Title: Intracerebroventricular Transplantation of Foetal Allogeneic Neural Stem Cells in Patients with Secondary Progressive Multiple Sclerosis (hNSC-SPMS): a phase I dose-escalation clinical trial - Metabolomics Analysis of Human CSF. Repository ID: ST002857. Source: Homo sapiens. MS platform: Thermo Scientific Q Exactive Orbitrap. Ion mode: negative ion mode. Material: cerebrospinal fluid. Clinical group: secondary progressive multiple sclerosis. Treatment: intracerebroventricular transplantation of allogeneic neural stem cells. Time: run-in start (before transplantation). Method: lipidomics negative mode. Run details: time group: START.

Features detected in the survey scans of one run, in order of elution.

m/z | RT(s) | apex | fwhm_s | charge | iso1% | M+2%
139.0866 | 68 | 3.6e4 | 100 | - | - | -
202.9391 | 68 | 2.6e4 | 58 | - | - | -
198.9412 | 68 | 1.9e4 | 60 | - | - | -
237.0435 | 68 | 1.5e4 | 10 | - | - | -
178.8582 | 68 | 1.3e4 | 6 | - | - | -
158.1257 | 68 | 1.1e4 | 2 | - | - | -
128.0341 | 68 | 1.0e4 | 40 | - | - | -
154.1058 | 68 | 1.0e4 | 4 | - | - | -
236.8704 | 69 | 3.2e4 | 27 | - | - | -
183.0768 | 69 | 2.4e4 | 76 | - | - | -
299.0511 | 69 | 1.9e4 | 7 | - | - | -
167.1180 | 69 | 1.6e4 | 11 | - | - | -
240.1358 | 69 | 1.4e4 | 11 | - | - | -
389.2911 | 69 | 1.3e4 | 7 | - | - | -
141.0524 | 69 | 8.7e3 | 3 | - | - | -
137.0709 | 69 | 1.1e5 | 3 | - | - | -
149.0710 | 69 | 8.1e4 | 10 | - | - | -
163.0868 | 69 | 7.0e4 | 63 | - | - | -
176.0822 | 69 | 5.4e4 | 20 | - | - | -
177.1025 | 69 | 3.4e4 | 80 | - | - | -
173.0713 | 69 | 2.7e4 | 47 | - | - | -
275.1146 | 69 | 2.4e4 | 30 | - | - | -
150.0550 | 69 | 2.1e4 | 63 | - | - | -
206.1292 | 69 | 2.0e4 | 6 | - | - | -
189.1026 | 69 | 2.0e4 | 50 | - | - | -
143.9903 | 69 | 1.9e4 | 15 | - | - | -
224.1283 | 69 | 1.9e4 | 18 | - | - | -
523.0805 | 69 | 1.4e4 | 9 | - | - | -
146.0813 | 69 | 1.2e4 | 40 | - | - | -
146.0236 | 69 | 9.5e3 | 6 | - | - | -
150.0663 | 69 | 1.1e5 | 5 | - | - | -
183.1132 | 69 | 8.6e4 | 110 | 1 | 12 | -
140.0706 | 69 | 8.1e4 | 12 | - | - | -
209.1290 | 69 | 6.0e4 | 120 | - | - | -
169.0974 | 69 | 5.7e4 | 101 | - | - | -
154.0864 | 69 | 5.6e4 | 60 | - | - | -
262.1562 | 69 | 4.2e4 | 53 | - | - | -
165.1025 | 69 | 3.2e4 | 49 | - | - | -
260.1408 | 69 | 3.1e4 | 62 | - | - | -
161.0710 | 69 | 2.9e4 | 24 | - | - | -
225.1599 | 69 | 2.7e4 | 3 | - | - | -
125.0707 | 69 | 2.5e4 | 17 | - | - | -
267.1717 | 69 | 2.3e4 | 22 | - | - | -
223.1085 | 69 | 2.3e4 | 47 | - | - | -
157.0347 | 69 | 1.6e4 | 6 | - | - | -
144.1019 | 69 | 1.6e4 | 15 | - | - | -
126.0549 | 69 | 1.6e4 | 51 | - | - | -
238.1198 | 69 | 1.5e4 | 4 | - | - | -
166.0614 | 69 | 1.5e4 | 45 | - | - | -
226.1199 | 69 | 1.3e4 | 11 | - | - | -
292.1672 | 69 | 1.3e4 | 3 | - | - | -
231.1344 | 69 | 1.2e4 | 3 | - | - | -
170.0717 | 69 | 1.2e4 | 7 | - | - | -
185.0816 | 69 | 1.0e4 | 5 | - | - | -
131.0700 | 69 | 8.9e3 | 3 | - | - | -
195.1134 | 70 | 6.5e4 | 101 | - | - | -
223.6761 | 70 | 2.4e4 | 6 | - | - | -
251.1402 | 70 | 2.0e4 | 59 | - | - | -
280.1669 | 70 | 1.9e4 | 49 | - | - | -
941.1369 | 70 | 1.8e4 | 2 | - | - | -
245.1510 | 70 | 1.4e4 | 3 | - | - | -
189.0663 | 70 | 1.2e4 | 37 | - | - | -
300.9534 | 70 | 1.2e4 | 4 | - | - | -
157.0861 | 71 | 5.1e4 | 59 | - | - | -
184.1082 | 71 | 1.6e4 | 7 | - | - | -
182.1009 | 71 | 1.4e4 | 3 | - | - | -
281.1873 | 71 | 1.3e4 | 11 | - | - | -
276.1357 | 71 | 1.3e4 | 9 | - | - | -
322.1773 | 71 | 2.1e4 | 3 | - | - | -
283.0494 | 71 | 1.2e4 | 4 | - | - | -
200.9032 | 71 | 2.3e4 | 12 | - | - | -
308.1619 | 71 | 2.1e4 | 21 | - | - | -
270.2154 | 71 | 2.0e4 | 16 | - | - | -
257.2394 | 71 | 1.8e4 | 11 | - | - | -
310.1775 | 71 | 1.2e4 | 8 | - | - | -
136.0393 | 71 | 1.0e4 | 4 | - | - | -
176.0920 | 71 | 9.7e3 | 2 | - | - | -
206.9423 | 72 | 1.8e4 | 12 | - | - | -
127.0501 | 72 | 1.4e4 | 22 | - | - | -
173.0923 | 72 | 1.3e4 | 7 | - | - | -
282.9949 | 72 | 1.2e4 | 5 | - | - | -
172.1415 | 72 | 9.0e3 | 4 | - | - | -
237.8711 | 72 | 4.0e4 | 40 | - | - | -
254.8648 | 72 | 1.6e4 | 13 | - | - | -
298.1770 | 72 | 1.1e4 | 5 | - | - | -
201.1491 | 72 | 9.0e3 | 4 | - | - | -
178.8878 | 72 | 8.2e3 | 2 | - | - | -
174.1128 | 73 | 1.7e4 | 53 | - | - | -
327.1928 | 73 | 1.3e4 | 6 | - | - | -
145.0972 | 73 | 1.3e4 | 7 | - | - | -
270.2523 | 73 | 1.1e4 | 6 | - | - | -
212.0753 | 73 | 9.1e3 | 4 | - | - | -
137.0709 | 73 | 9.0e4 | 9 | - | - | -
284.1620 | 73 | 2.7e4 | 21 | - | - | -
223.1186 | 73 | 3.1e4 | 4 | - | - | -
596.1014 | 73 | 1.5e4 | 5 | - | - | -
160.0971 | 73 | 1.3e4 | 40 | - | - | -
200.9394 | 73 | 1.1e4 | 6 | - | - | -
196.1338 | 73 | 1.1e4 | 8 | - | - | -
314.9688 | 74 | 1.2e4 | 6 | - | - | -
145.0859 | 74 | 8.7e3 | 4 | - | - | -
533.1556 | 74 | 1.6e4 | 15 | - | - | -
156.1020 | 74 | 1.5e4 | 7 | - | - | -
524.1353 | 74 | 1.5e4 | 15 | - | - | -
192.1022 | 74 | 1.4e4 | 57 | - | - | -
247.1201 | 74 | 1.2e4 | 6 | - | - | -
291.0075 | 74 | 9.9e3 | 4 | - | - | -
246.9815 | 74 | 9.6e3 | 3 | - | - | -
346.0562 | 74 | 9.4e3 | 5 | - | - | -
231.1341 | 75 | 1.4e4 | 4 | - | - | -
253.0748 | 75 | 1.1e4 | 4 | - | - | -
235.1094 | 75 | 1.0e4 | 3 | - | - | -
257.1754 | 75 | 1.3e4 | 9 | - | - | -
245.1509 | 75 | 1.2e4 | 2 | - | - | -
212.0933 | 75 | 9.7e3 | 3 | - | - | -
163.0504 | 75 | 7.6e3 | 4 | - | - | -
159.8929 | 75 | 8.4e4 | 14 | - | - | -
255.0550 | 75 | 1.2e4 | 4 | - | - | -
223.1246 | 76 | 1.8e4 | 5 | - | - | -
156.0557 | 76 | 1.3e4 | 6 | - | - | -
239.1642 | 76 | 1.2e4 | 5 | - | - | -
372.0662 | 76 | 1.1e4 | 8 | - | - | -
159.1016 | 76 | 1.0e4 | 6 | - | - | -
341.2082 | 76 | 1.0e4 | 11 | - | - | -
187.1332 | 76 | 7.8e3 | 3 | - | - | -
213.1240 | 77 | 1.5e4 | 6 | - | - | -
596.1015 | 77 | 1.2e4 | 5 | - | - | -
187.1080 | 77 | 1.2e4 | 3 | - | - | -
431.0327 | 77 | 9.5e3 | 5 | - | - | -
166.0613 | 77 | 1.4e4 | 4 | - | - | -
387.0976 | 77 | 1.1e4 | 4 | - | - | -
170.0717 | 77 | 9.0e3 | 3 | - | - | -
399.0406 | 77 | 8.4e3 | 3 | - | - | -
203.0291 | 77 | 1.9e4 | 10 | - | - | -
256.1300 | 77 | 1.4e4 | 4 | - | - | -
160.9346 | 77 | 1.1e4 | 3 | - | - | -
272.8613 | 77 | 1.1e4 | 4 | - | - | -
248.0794 | 78 | 5.4e4 | 8 | - | - | -
234.8718 | 78 | 3.7e4 | 41 | - | - | -
202.0290 | 78 | 3.0e4 | 19 | - | - | -
186.1129 | 78 | 2.8e4 | 56 | - | - | -
202.9870 | 78 | 2.5e4 | 32 | - | - | -
281.1512 | 78 | 1.4e4 | 8 | - | - | -
466.1124 | 78 | 1.1e4 | 4 | - | - | -
421.1870 | 78 | 1.0e4 | 6 | - | - | -
185.0818 | 78 | 8.3e3 | 4 | - | - | -
211.1085 | 78 | 5.0e4 | 66 | - | - | -
255.1350 | 78 | 3.4e4 | 62 | - | - | -
249.1352 | 78 | 1.9e4 | 13 | - | - | -
131.0602 | 78 | 1.8e4 | 9 | - | - | -
187.0975 | 78 | 8.8e3 | 3 | - | - | -
198.1242 | 79 | 2.0e4 | 59 | - | - | -
174.8600 | 79 | 1.4e4 | 16 | - | - | -
308.1982 | 79 | 1.4e4 | 3 | - | - | -
197.1174 | 79 | 1.2e4 | 9 | - | - | -
316.0575 | 79 | 1.1e4 | 4 | - | - | -
729.1771 | 79 | 1.1e4 | 5 | - | - | -
203.0289 | 79 | 2.0e4 | 3 | - | - | -
172.1415 | 79 | 1.1e4 | 7 | - | - | -
282.9946 | 79 | 1.0e4 | 3 | - | - | -
130.0861 | 79 | 8.8e3 | 8 | - | - | -
133.0760 | 79 | 7.5e3 | 4 | - | - | -
137.0708 | 79 | 9.3e4 | 6 | - | - | -
239.4458 | 79 | 6.8e4 | 9 | - | - | -
156.8938 | 79 | 6.2e4 | 2 | - | - | -
194.0816 | 79 | 1.6e4 | 22 | - | - | -
186.1574 | 79 | 1.3e4 | 6 | - | - | -
178.0612 | 79 | 1.2e4 | 13 | - | - | -
191.1075 | 79 | 1.1e4 | 4 | - | - | -
167.0704 | 79 | 1.0e4 | 3 | - | - | -
184.1337 | 79 | 9.0e3 | 3 | - | - | -
146.9649 | 80 | 7.4e4 | 22 | - | - | -
497.1675 | 80 | 3.7e4 | 9 | - | - | -
226.1442 | 80 | 2.2e4 | 33 | - | - | -
195.0773 | 80 | 1.9e4 | 12 | - | - | -
224.6706 | 80 | 1.6e4 | 9 | - | - | -
248.5816 | 80 | 1.6e4 | 6 | - | - | -
596.1220 | 80 | 1.5e4 | 16 | - | - | -
218.0062 | 80 | 1.5e4 | 13 | - | - | -
173.0816 | 80 | 1.0e4 | 2 | - | - | -
189.0065 | 80 | 2.5e4 | 19 | - | - | -
214.1890 | 80 | 1.5e4 | 13 | - | - | -
126.9037 | 80 | 1.2e4 | 7 | - | - | -
157.1225 | 80 | 7.5e4 | 61 | - | - | -
447.1346 | 80 | 5.2e4 | 6 | 1 | 34 | -
156.0656 | 80 | 2.5e4 | 3 | - | - | -
201.0616 | 80 | 2.4e4 | 4 | - | - | -
595.1002 | 80 | 2.3e4 | 21 | - | - | -
210.1128 | 80 | 2.2e4 | 10 | - | - | -
255.1718 | 80 | 1.7e4 | 12 | - | - | -
222.3158 | 80 | 1.6e4 | 4 | - | - | -
225.1597 | 80 | 1.5e4 | 4 | - | - | -
294.1825 | 80 | 1.3e4 | 4 | - | - | -
185.0813 | 80 | 1.2e4 | 2 | - | - | -
307.0351 | 80 | 1.2e4 | 6 | - | - | -
138.0662 | 80 | 1.1e4 | 4 | - | - | -
239.1401 | 81 | 3.1e4 | 61 | - | - | -
279.1718 | 81 | 2.0e4 | 8 | - | - | -
146.0812 | 81 | 1.5e4 | 8 | - | - | -
178.8583 | 81 | 1.5e4 | 14 | - | - | -
